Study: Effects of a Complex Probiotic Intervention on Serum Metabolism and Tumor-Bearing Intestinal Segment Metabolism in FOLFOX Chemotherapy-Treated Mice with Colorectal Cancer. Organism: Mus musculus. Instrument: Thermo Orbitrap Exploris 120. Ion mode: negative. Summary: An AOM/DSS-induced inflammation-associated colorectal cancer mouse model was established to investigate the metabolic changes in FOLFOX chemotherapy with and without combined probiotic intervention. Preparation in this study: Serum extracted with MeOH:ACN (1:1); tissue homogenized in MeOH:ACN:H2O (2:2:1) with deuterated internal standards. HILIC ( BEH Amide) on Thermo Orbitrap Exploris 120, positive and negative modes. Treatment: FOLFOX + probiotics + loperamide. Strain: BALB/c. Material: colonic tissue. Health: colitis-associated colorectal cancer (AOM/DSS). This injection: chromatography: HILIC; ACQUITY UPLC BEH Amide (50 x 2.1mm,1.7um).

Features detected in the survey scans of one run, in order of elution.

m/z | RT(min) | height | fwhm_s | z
258.054 | 1.86 | 1.1e6 | 5 | -
476.276 | 1.86 | 8.0e5 | 3 | -
321.050 | 1.86 | 7.7e5 | 5 | -
626.268 | 1.86 | 6.5e5 | 3 | -
109.040 | 1.86 | 5.2e5 | 19 | -
251.976 | 1.86 | 4.4e5 | 3 | -
249.087 | 1.86 | 3.9e5 | 3 | -
309.014 | 1.86 | 3.9e5 | 3 | -
297.097 | 1.86 | 3.7e5 | 3 | -
777.573 | 1.86 | 3.5e5 | 3 | -
255.046 | 1.86 | 2.6e5 | 19 | -
118.014 | 1.86 | 1.8e5 | 44 | -
227.201 | 1.86 | 1.8e5 | 46 | -
194.056 | 1.86 | 1.7e5 | 44 | -
414.125 | 1.87 | 1.2e6 | 4 | 1
698.387 | 1.87 | 8.7e5 | 3 | -
275.008 | 1.87 | 8.4e5 | 5 | -
422.266 | 1.87 | 5.5e5 | 3 | -
586.300 | 1.87 | 4.6e5 | 3 | -
680.352 | 1.87 | 4.4e5 | 3 | -
609.352 | 1.87 | 4.0e5 | 6 | -
737.382 | 1.87 | 3.8e5 | 3 | -
779.588 | 1.87 | 3.7e5 | 3 | -
849.402 | 1.87 | 2.9e5 | 3 | -
594.375 | 1.87 | 2.5e5 | 3 | -
236.041 | 1.87 | 2.5e5 | 3 | -
958.631 | 1.87 | 2.0e5 | 4 | -
215.018 | 1.87 | 1.7e5 | 4 | -
180.077 | 1.87 | 1.4e5 | 5 | -
250.950 | 1.88 | 1.1e6 | 5 | 1
534.354 | 1.88 | 1.1e6 | 3 | -
621.386 | 1.88 | 9.7e5 | 3 | -
624.385 | 1.88 | 9.1e5 | 3 | -
788.541 | 1.88 | 8.6e5 | 3 | 1
786.526 | 1.88 | 8.1e5 | 3 | -
508.338 | 1.88 | 7.3e5 | 3 | -
560.328 | 1.88 | 6.8e5 | 3 | -
664.378 | 1.88 | 5.9e5 | 3 | -
250.057 | 1.88 | 5.1e5 | 4 | -
158.082 | 1.88 | 4.2e5 | 3 | -
532.338 | 1.88 | 3.9e5 | 3 | -
119.034 | 1.88 | 2.8e5 | 8 | -
177.990 | 1.88 | 2.8e5 | 15 | -
126.030 | 1.88 | 2.1e5 | 4 | -
323.072 | 1.88 | 1.5e5 | 53 | -
157.025 | 1.88 | 1.5e5 | 21 | -
74.024 | 1.88 | 1.4e5 | 23 | -
127.014 | 1.88 | 1.2e5 | 37 | -
272.070 | 1.88 | 1.2e5 | 4 | -
556.317 | 1.89 | 9.7e5 | 4 | -
408.250 | 1.89 | 7.2e5 | 3 | -
807.499 | 1.89 | 6.3e5 | 3 | -
670.356 | 1.89 | 4.6e5 | 3 | -
325.105 | 1.90 | 1.2e6 | 5 | -
349.075 | 1.90 | 9.9e5 | 3 | -
658.356 | 1.90 | 9.3e5 | 3 | -
441.087 | 1.90 | 9.2e5 | 3 | -
851.414 | 1.90 | 8.2e5 | 3 | -
457.061 | 1.90 | 6.9e5 | 3 | -
235.108 | 1.90 | 3.9e5 | 4 | -
171.040 | 1.90 | 3.8e5 | 7 | -
241.057 | 1.90 | 3.7e5 | 3 | -
760.510 | 1.90 | 2.5e5 | 5 | -
824.394 | 1.90 | 2.3e5 | 5 | -
656.339 | 1.90 | 2.3e5 | 5 | -
608.354 | 1.91 | 1.1e6 | 3 | -
281.050 | 1.91 | 1.0e6 | 7 | -
303.048 | 1.91 | 9.4e5 | 7 | -
432.222 | 1.91 | 8.3e5 | 4 | 1
774.402 | 1.91 | 7.1e5 | 3 | -
280.066 | 1.91 | 6.6e5 | 7 | -
687.184 | 1.91 | 6.1e5 | 3 | -
798.378 | 1.91 | 5.6e5 | 3 | -
786.402 | 1.91 | 5.4e5 | 3 | -
598.369 | 1.91 | 4.3e5 | 3 | -
593.354 | 1.91 | 4.2e5 | 3 | -
366.103 | 1.91 | 3.6e5 | 6 | -
596.355 | 1.91 | 3.3e5 | 3 | -
282.082 | 1.91 | 3.2e5 | 8 | -
494.323 | 1.91 | 2.9e5 | 3 | -
530.171 | 1.91 | 2.5e5 | 7 | -
239.076 | 1.91 | 2.2e5 | 17 | -
666.356 | 1.91 | 1.6e5 | 4 | -
530.299 | 1.92 | 1.0e6 | 3 | 1
573.105 | 1.92 | 8.2e5 | 7 | 1
571.129 | 1.92 | 7.2e5 | 5 | -
1093.478 | 1.92 | 6.0e5 | 3 | -
874.416 | 1.92 | 4.8e5 | 3 | 1
772.387 | 1.92 | 3.9e5 | 3 | -
492.307 | 1.92 | 3.5e5 | 3 | -
825.214 | 1.92 | 3.4e5 | 5 | 1
1071.312 | 1.92 | 3.4e5 | 3 | -
305.046 | 1.92 | 2.9e5 | 7 | -
647.163 | 1.92 | 2.8e5 | 5 | -
72.993 | 1.92 | 2.5e5 | 28 | -
252.071 | 1.92 | 1.8e5 | 9 | -
498.351 | 1.92 | 1.6e5 | 3 | -
663.129 | 1.92 | 1.6e5 | 4 | -
847.379 | 1.92 | 1.4e5 | 3 | -
760.387 | 1.94 | 1.3e6 | 3 | 1
566.380 | 1.94 | 7.5e5 | 3 | 1
672.333 | 1.94 | 7.3e5 | 3 | -
961.620 | 1.94 | 6.0e5 | 3 | -
135.032 | 1.94 | 5.7e5 | 3 | -
212.082 | 1.94 | 5.3e5 | 8 | -
587.363 | 1.94 | 5.2e5 | 3 | -
743.406 | 1.94 | 4.8e5 | 3 | -
696.369 | 1.94 | 4.4e5 | 6 | -
1028.466 | 1.94 | 4.3e5 | 3 | -
770.368 | 1.94 | 3.7e5 | 3 | -
543.303 | 1.94 | 3.6e5 | 3 | -
83.155 | 1.94 | 3.5e5 | 3 | -
712.341 | 1.94 | 3.4e5 | 3 | -
823.383 | 1.94 | 3.3e5 | 3 | -
841.187 | 1.94 | 3.1e5 | 4 | -
671.355 | 1.94 | 1.6e5 | 4 | -
596.391 | 1.95 | 1.2e6 | 5 | 1
557.134 | 1.95 | 1.1e6 | 5 | 1
957.590 | 1.95 | 1.0e6 | 3 | -
115.021 | 1.95 | 7.2e5 | 6 | -
265.118 | 1.95 | 7.1e5 | 4 | -
263.039 | 1.95 | 6.7e5 | 8 | -
670.317 | 1.95 | 6.3e5 | 3 | 1
606.279 | 1.95 | 5.8e5 | 4 | -
555.305 | 1.95 | 5.3e5 | 3 | -
741.392 | 1.95 | 5.1e5 | 3 | -
592.321 | 1.95 | 4.6e5 | 3 | -
768.354 | 1.95 | 4.6e5 | 3 | -
540.328 | 1.95 | 4.2e5 | 3 | -
189.054 | 1.95 | 3.6e5 | 5 | -
469.104 | 1.95 | 3.1e5 | 6 | -
390.168 | 1.95 | 2.9e5 | 3 | -
453.164 | 1.95 | 2.8e5 | 3 | -
219.009 | 1.95 | 1.9e5 | 6 | -
925.733 | 1.95 | 1.4e5 | 3 | -
291.056 | 1.96 | 9.9e5 | 5 | 1
89.017 | 1.96 | 9.3e5 | 5 | -
89.031 | 1.96 | 8.4e5 | 4 | -
590.305 | 1.96 | 8.1e5 | 3 | -
215.139 | 1.96 | 8.1e5 | 3 | -
273.126 | 1.96 | 7.1e5 | 3 | -
744.356 | 1.96 | 6.2e5 | 3 | -
541.287 | 1.96 | 6.1e5 | 3 | -
563.269 | 1.96 | 5.4e5 | 3 | -
346.062 | 1.96 | 3.3e5 | 3 | -
485.083 | 1.96 | 3.3e5 | 5 | -
507.072 | 1.96 | 1.9e5 | 5 | -
572.131 | 1.96 | 1.8e5 | 5 | -
133.031 | 1.96 | 1.7e5 | 7 | -
556.324 | 1.97 | 1.3e6 | 3 | -
89.046 | 1.97 | 1.0e6 | 5 | -
988.435 | 1.97 | 9.7e5 | 2 | 1
604.309 | 1.97 | 8.4e5 | 3 | -
89.003 | 1.97 | 8.2e5 | 3 | -
307.033 | 1.97 | 7.8e5 | 5 | -
543.339 | 1.97 | 5.3e5 | 3 | -
734.371 | 1.97 | 4.8e5 | 3 | -
275.056 | 1.97 | 4.2e5 | 8 | -
290.059 | 1.97 | 4.1e5 | 9 | -
367.098 | 1.97 | 4.0e5 | 44 | -
742.338 | 1.97 | 3.8e5 | 3 | -
579.243 | 1.97 | 3.0e5 | 3 | -
438.124 | 1.97 | 2.3e5 | 3 | -
261.054 | 1.97 | 1.7e5 | 5 | -
641.088 | 1.97 | 1.6e5 | 15 | -
89.030 | 1.98 | 1.0e6 | 7 | -
537.253 | 1.98 | 9.4e5 | 3 | 1
553.227 | 1.98 | 8.2e5 | 3 | -
249.077 | 1.98 | 8.1e5 | 3 | -
515.271 | 1.98 | 7.6e5 | 3 | 1
564.291 | 1.98 | 7.2e5 | 3 | -
145.050 | 1.98 | 7.0e5 | 3 | -
241.092 | 1.98 | 5.7e5 | 3 | -
353.054 | 1.98 | 5.6e5 | 10 | -
580.264 | 1.98 | 5.6e5 | 3 | 1
644.301 | 1.98 | 4.4e5 | 3 | -
529.287 | 1.98 | 3.8e5 | 3 | -
188.055 | 1.98 | 2.3e5 | 7 | -
248.081 | 1.98 | 2.0e5 | 3 | -
360.109 | 1.98 | 1.9e5 | 7 | -
805.332 | 1.98 | 1.7e5 | 3 | -
734.406 | 1.98 | 1.6e5 | 3 | -
264.020 | 1.98 | 1.3e5 | 5 | -
365.089 | 1.98 | 1.2e5 | 5 | -
718.340 | 1.99 | 1.1e6 | 3 | 1
732.392 | 1.99 | 7.7e5 | 3 | -
261.045 | 1.99 | 4.5e5 | 10 | -
187.032 | 1.99 | 3.6e5 | 3 | -
392.032 | 1.99 | 2.9e5 | 17 | -
211.081 | 1.99 | 2.0e5 | 3 | -
350.078 | 1.99 | 1.1e5 | 7 | -
210.037 | 2.00 | 5.3e5 | 7 | -
174.001 | 2.00 | 5.2e5 | 9 | -
535.238 | 2.00 | 5.1e5 | 3 | -
277.023 | 2.00 | 5.1e5 | 9 | -
549.290 | 2.00 | 3.6e5 | 3 | -
325.031 | 2.00 | 3.2e5 | 7 | -
636.102 | 2.00 | 3.1e5 | 7 | -
620.129 | 2.00 | 2.9e5 | 9 | -
417.117 | 2.00 | 2.1e5 | 3 | -
